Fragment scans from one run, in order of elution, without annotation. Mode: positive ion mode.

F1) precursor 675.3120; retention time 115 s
m=231.1133 h=100, m=158.0977 h=26, m=214.0868 h=20, m=232.1176 h=17, m=188.0714 h=8, m=365.1322 h=8, m=215.0903 h=4, m=159.1030 h=4, m=483.1498 h=4

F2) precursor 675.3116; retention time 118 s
m=231.1131 h=100, m=158.0972 h=28, m=214.0874 h=21, m=232.1155 h=17, m=188.0724 h=9, m=365.1392 h=6

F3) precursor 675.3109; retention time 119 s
m=231.1131 h=100, m=158.0970 h=27, m=214.0857 h=23, m=232.1171 h=14, m=188.0714 h=10, m=365.1357 h=8, m=337.1054 h=5, m=483.1512 h=5, m=168.0801 h=4

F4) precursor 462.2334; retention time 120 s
m=243.0848 h=100, m=265.1457 h=44, m=303.0483 h=20, m=247.1356 h=19, m=159.0797 h=15, m=203.1031 h=11, m=244.0915 h=10, m=158.0981 h=9, m=165.0579 h=9, m=229.1196 h=9, m=266.1502 h=9, m=161.0985 h=8, m=262.1314 h=8, m=211.1146 h=8

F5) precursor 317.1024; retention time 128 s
m=149.0604 h=100, m=105.0347 h=27, m=165.0556 h=26, m=123.0455 h=8, m=150.0608 h=6, m=147.0475 h=6, m=72.0825 h=5, m=161.0610 h=4, m=159.1174 h=4

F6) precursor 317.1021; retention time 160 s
m=149.0605 h=100, m=105.0355 h=28, m=165.0549 h=26, m=123.0443 h=11, m=150.0646 h=11, m=159.1149 h=10, m=102.0925 h=6, m=147.0439 h=6, m=123.1188 h=4

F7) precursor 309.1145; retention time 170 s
m=147.0446 h=100, m=119.0495 h=21, m=120.0829 h=13, m=85.0305 h=12, m=129.0561 h=7, m=111.0433 h=5, m=279.0425 h=5, m=149.0139 h=5

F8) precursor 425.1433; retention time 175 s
m=425.1425 h=100, m=256.1564 h=35, m=274.1661 h=18, m=213.1219 h=11, m=200.1294 h=11, m=86.0983 h=10, m=147.0429 h=9, m=165.0564 h=9, m=131.0029 h=7, m=160.1377 h=6, m=221.0352 h=6, m=317.1035 h=5, m=257.1561 h=5, m=245.1224 h=5

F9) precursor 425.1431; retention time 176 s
m=425.1442 h=100, m=213.1231 h=13, m=256.1551 h=11, m=165.0556 h=11, m=147.0423 h=9, m=274.1623 h=8, m=293.1000 h=6, m=200.1245 h=6, m=245.1266 h=6, m=317.0987 h=5, m=160.1369 h=5, m=230.1368 h=5, m=123.0464 h=4, m=257.1610 h=4

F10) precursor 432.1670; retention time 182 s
m=165.0553 h=100, m=317.1031 h=89, m=123.0447 h=19, m=318.1055 h=17, m=147.0431 h=16, m=166.0590 h=11, m=207.0650 h=11, m=153.0546 h=10, m=221.1296 h=5, m=116.0731 h=5

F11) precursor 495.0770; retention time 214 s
m=319.0453 h=100, m=331.0815 h=27, m=320.0478 h=19, m=165.0560 h=16, m=213.1250 h=14, m=317.1009 h=9, m=318.1065 h=5, m=113.0246 h=4, m=332.0823 h=4

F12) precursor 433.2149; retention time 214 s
m=272.1486 h=100, m=236.1296 h=58, m=290.1608 h=36, m=397.1984 h=25, m=238.1448 h=24, m=381.2011 h=24, m=379.1896 h=22, m=170.0812 h=19, m=273.1543 h=16, m=254.1409 h=15, m=217.1241 h=14, m=201.1248 h=14, m=258.1371 h=13, m=116.0701 h=12

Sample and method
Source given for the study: food fermentation metagenome
MS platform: maXis
Preparation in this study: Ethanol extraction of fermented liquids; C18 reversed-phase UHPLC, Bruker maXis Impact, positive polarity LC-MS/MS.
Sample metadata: method: C18 RP-UHPLC, positive mode, maXis Impact; extract: ethanol
Project: GFOP - Food - Plate3 fermentedLQ
